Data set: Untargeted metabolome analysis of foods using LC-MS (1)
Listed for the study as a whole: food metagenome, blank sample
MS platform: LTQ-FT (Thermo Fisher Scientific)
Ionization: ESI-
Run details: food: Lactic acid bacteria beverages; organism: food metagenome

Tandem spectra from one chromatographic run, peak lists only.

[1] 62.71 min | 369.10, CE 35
mz;Intensity (%)
323.07;100
351.05;29
341.18;5
332.89;4
273.29;4
253.24;3
303.08;3
308.89;2
272.51;2

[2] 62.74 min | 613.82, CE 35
mz;Intensity (%)
595.98;100
567.35;76
598.60;58
595.15;52
466.97;40
578.47;37
440.04;32
576.96;31
534.30;31
523.13;30

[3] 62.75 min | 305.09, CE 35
mz;Intensity (%)
286.30;100
287.17;68
209.09;37
143.15;36
269.02;27
261.00;22
285.09;18
244.94;18
243.14;17
259.10;17

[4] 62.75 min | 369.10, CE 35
mz;Intensity (%)
323.09;100
351.12;32
311.08;6
307.42;6
325.16;5
333.14;5
306.27;3
341.26;2
340.53;2
257.32;2

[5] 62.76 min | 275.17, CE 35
mz;Intensity (%)
257.24;100
259.13;4

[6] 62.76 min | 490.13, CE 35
mz;Intensity (%)
454.22;100
443.68;13
444.42;5
447.57;5
472.33;5
455.27;5
376.20;4
325.32;3
446.49;3
160.90;3

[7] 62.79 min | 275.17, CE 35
mz;Intensity (%)
257.19;100

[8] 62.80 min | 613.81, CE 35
mz;Intensity (%)
566.99;100
596.16;67
577.91;54
242.84;45
524.33;42
223.95;36
558.91;35
349.10;35
553.83;33
494.12;33

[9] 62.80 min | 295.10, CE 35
mz;Intensity (%)
277.09;100
161.03;61
251.09;53
126.97;47
217.10;26
249.13;25
235.12;23
100.92;21
265.45;19
258.90;18

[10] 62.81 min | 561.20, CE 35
mz;Intensity (%)
471.22;100
514.92;86
538.10;33
542.80;31
473.34;28
498.33;28
415.54;22
502.39;20
489.18;18
440.56;18

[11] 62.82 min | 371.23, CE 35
mz;Intensity (%)
353.27;100
325.13;26
327.33;24
355.31;9
310.92;8
276.95;7
208.99;6
301.22;6
335.31;5
313.91;5

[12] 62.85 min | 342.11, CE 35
mz;Intensity (%)
323.31;100
324.30;60
179.00;45
179.99;35
306.01;34
325.40;24
284.19;19
239.44;16
100.89;15
298.29;14

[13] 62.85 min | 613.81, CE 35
mz;Intensity (%)
517.89;100
292.35;81
596.16;67
595.37;55
604.06;46
552.42;37
578.22;28
570.17;22
299.22;19
371.40;18

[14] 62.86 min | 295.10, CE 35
mz;Intensity (%)
277.09;100
251.19;82
161.01;62
237.27;56
248.92;33
143.06;29
276.28;26
234.96;26
157.04;21
233.12;21

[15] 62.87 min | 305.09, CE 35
mz;Intensity (%)
286.29;100
287.33;64
209.02;39
214.97;23
269.05;20
243.20;16
179.00;10
261.24;9
277.04;9
244.99;8

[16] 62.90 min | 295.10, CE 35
mz;Intensity (%)
277.22;100
251.09;44
160.94;20
126.96;16
112.88;14
175.02;13
249.09;13
259.60;12
232.69;12
145.01;11

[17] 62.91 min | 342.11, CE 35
mz;Intensity (%)
323.30;100
324.36;52
179.17;52
180.02;28
297.99;22
306.63;22
312.79;17
161.14;15
305.12;14
297.33;13

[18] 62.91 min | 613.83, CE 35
mz;Intensity (%)
595.47;100
596.14;100
524.36;57
577.50;44
567.30;27
257.27;24
569.65;22
526.83;21
579.34;21
565.79;19

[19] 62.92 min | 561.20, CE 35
mz;Intensity (%)
543.23;100
515.02;41
509.04;37
523.23;31
217.14;27
471.51;27
428.24;22
462.28;20
364.78;18
344.30;18

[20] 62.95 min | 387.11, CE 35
mz;Intensity (%)
341.24;100
369.34;10
351.10;8
368.50;5
343.28;2

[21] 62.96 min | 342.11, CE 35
mz;Intensity (%)
323.32;100
324.28;32
179.16;19
305.15;15
297.37;14
180.19;13
112.96;13
325.10;12
282.28;12
131.10;11

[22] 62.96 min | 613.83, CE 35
mz;Intensity (%)
577.62;100
525.17;67
517.23;37
595.85;35
551.62;34
523.44;33
499.86;31
597.87;31
566.98;30
496.14;29

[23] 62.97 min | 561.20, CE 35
mz;Intensity (%)
542.98;100
515.01;82
525.09;46
486.79;30
516.68;30
452.93;23
497.93;20
531.39;20
478.93;17
546.03;16

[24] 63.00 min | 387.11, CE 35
mz;Intensity (%)
341.21;100
369.34;16
351.10;9
368.53;5
273.23;3
327.14;3

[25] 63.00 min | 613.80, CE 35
mz;Intensity (%)
566.76;100
465.93;93
545.36;73
578.51;73
581.94;72
462.62;67
568.04;52
455.14;48
548.27;48
575.35;44

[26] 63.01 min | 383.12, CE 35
mz;Intensity (%)
341.15;100
323.11;41
365.11;18
293.14;11
337.06;7
339.39;6
347.32;5
366.57;3
295.51;3
310.99;3

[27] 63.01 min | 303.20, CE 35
mz;Intensity (%)
285.22;100
267.98;7
259.15;3
241.26;3
287.23;2
208.92;2
273.05;2

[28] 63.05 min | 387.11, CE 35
mz;Intensity (%)
341.24;100
369.31;16
351.25;6
368.60;5
345.00;3
319.14;3
339.94;2
303.51;2

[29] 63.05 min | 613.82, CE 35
mz;Intensity (%)
595.26;100
553.26;74
567.14;69
516.21;66
485.97;55
586.48;32
569.27;30
541.81;24
566.05;23
567.87;23

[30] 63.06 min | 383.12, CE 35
mz;Intensity (%)
341.19;100
323.17;29
365.20;19
336.75;9
293.19;6
339.14;5
263.12;5
347.29;4
324.96;4
179.01;4

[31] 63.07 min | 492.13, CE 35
mz;Intensity (%)
456.32;100
454.17;57
455.51;35
445.35;25
473.98;14
421.20;7
446.07;6
344.08;6
395.30;5
462.90;4

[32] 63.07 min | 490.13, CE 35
mz;Intensity (%)
454.26;100
444.20;8
471.35;7
472.36;6
443.23;4
445.86;4
455.31;4
394.13;3
453.64;3
474.19;3

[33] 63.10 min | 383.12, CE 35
mz;Intensity (%)
341.28;100
323.15;35
365.19;25
293.05;17
337.14;15
339.09;10
347.16;6
227.00;5
365.87;4
364.27;4

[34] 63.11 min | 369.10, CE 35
mz;Intensity (%)
323.17;100
351.29;39
325.45;6
341.43;4
350.16;4
269.32;4
321.25;3
243.20;3
275.40;3
322.43;3

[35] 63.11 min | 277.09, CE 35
mz;Intensity (%)
259.21;100
258.22;61
187.10;21
169.05;18
257.49;13
127.09;11
157.00;10
115.00;10
216.88;9
199.09;9

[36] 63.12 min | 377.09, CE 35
mz;Intensity (%)
341.20;100
359.31;16
214.98;16
358.30;11
160.94;10
225.34;8
317.09;5
331.02;5
333.49;5
227.05;5

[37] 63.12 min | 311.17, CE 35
mz;Intensity (%)
293.20;100
182.98;65
267.15;45
183.91;27
249.18;26
275.07;15
197.05;15
264.97;11
311.39;9
223.02;8

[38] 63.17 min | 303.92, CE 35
mz;Intensity (%)
285.22;100
267.95;35
286.22;27
259.08;3
213.89;3
287.24;3

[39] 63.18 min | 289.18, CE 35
mz;Intensity (%)
271.23;100
245.14;6
273.06;2

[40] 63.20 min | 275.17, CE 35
mz;Intensity (%)
257.14;100
259.10;4

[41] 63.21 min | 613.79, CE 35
mz;Intensity (%)
567.62;100
474.09;81
597.20;79
569.38;56
582.98;44
574.94;43
419.03;33
545.11;31
584.03;27
525.88;26

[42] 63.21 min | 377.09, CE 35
mz;Intensity (%)
341.06;100
331.17;25
333.25;24
359.31;14
215.00;9
263.21;9
178.99;8
309.23;8
319.93;6
161.14;5

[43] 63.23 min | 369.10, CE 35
mz;Intensity (%)
323.15;100
351.01;36
333.13;8
351.81;6
324.87;6
353.38;5
341.20;3
277.15;3
297.54;3
198.96;3

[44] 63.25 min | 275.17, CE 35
mz;Intensity (%)
257.25;100
259.24;2

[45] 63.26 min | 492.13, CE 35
mz;Intensity (%)
456.17;100
454.22;50
473.97;32
457.48;10
445.50;6
472.73;5
477.18;5

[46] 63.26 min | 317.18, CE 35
mz;Intensity (%)
299.23;100
281.20;18
283.22;6
273.10;3
221.26;2
301.16;2

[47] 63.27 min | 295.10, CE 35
mz;Intensity (%)
277.18;100
161.09;81
251.14;69
259.83;47
249.06;44
127.09;43
267.05;31
101.01;27
235.13;20
199.19;19

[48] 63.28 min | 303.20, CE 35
mz;Intensity (%)
285.27;100
267.94;6
258.96;5
243.07;5
287.09;3
241.24;3
183.80;3
257.26;3
275.22;2
267.21;2

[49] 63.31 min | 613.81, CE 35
mz;Intensity (%)
596.32;100
567.37;83
517.47;68
570.18;62
577.28;35
555.98;30
421.63;27
568.38;26
333.06;25
595.39;19

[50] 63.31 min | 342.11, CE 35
mz;Intensity (%)
323.24;100
178.92;66
324.25;53
297.72;35
325.34;34
180.06;31
296.38;29
183.12;25
161.04;23
281.29;20

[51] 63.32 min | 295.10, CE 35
mz;Intensity (%)
277.38;100
251.20;75
276.72;71
259.14;57
249.11;57
160.83;45
250.49;45
112.94;27
235.22;25
202.96;25

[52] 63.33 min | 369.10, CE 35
mz;Intensity (%)
323.25;100
351.37;37
341.21;8
309.31;7
307.34;6
350.25;5
333.21;5
325.19;4
334.18;4
297.07;3

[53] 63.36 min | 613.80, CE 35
mz;Intensity (%)
376.23;100
577.12;87
595.57;82
567.09;65
524.75;54
575.40;51
465.61;49
593.20;48
569.67;40
517.28;37

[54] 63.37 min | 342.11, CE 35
mz;Intensity (%)
323.32;100
179.93;94
324.35;88
179.00;55
119.05;45
298.23;27
327.46;20
279.39;20
326.22;18
120.14;17

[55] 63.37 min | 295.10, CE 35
mz;Intensity (%)
277.12;100
251.21;49
160.93;42
231.10;28
235.04;25
267.04;24
113.01;21
175.06;21
249.12;18
253.10;17

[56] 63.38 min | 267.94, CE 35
mz;Intensity (%)
177.94;100
207.85;26
249.23;21
249.91;12
237.85;8
223.11;6
231.78;6
208.96;5
181.90;4
190.02;4

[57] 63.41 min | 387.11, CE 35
mz;Intensity (%)
341.25;100
369.28;11
351.33;5

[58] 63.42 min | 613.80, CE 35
mz;Intensity (%)
595.08;100
577.53;89
575.39;66
569.37;64
551.32;61
568.05;61
283.19;52
558.73;51
496.31;50
565.72;44

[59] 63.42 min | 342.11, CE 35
mz;Intensity (%)
323.45;100
179.06;67
324.37;51
180.01;32
325.35;26
185.92;25
305.83;20
312.47;19
299.22;17
113.91;12

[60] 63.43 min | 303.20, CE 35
mz;Intensity (%)
285.19;100
267.90;7
259.13;6
274.24;3
267.16;3
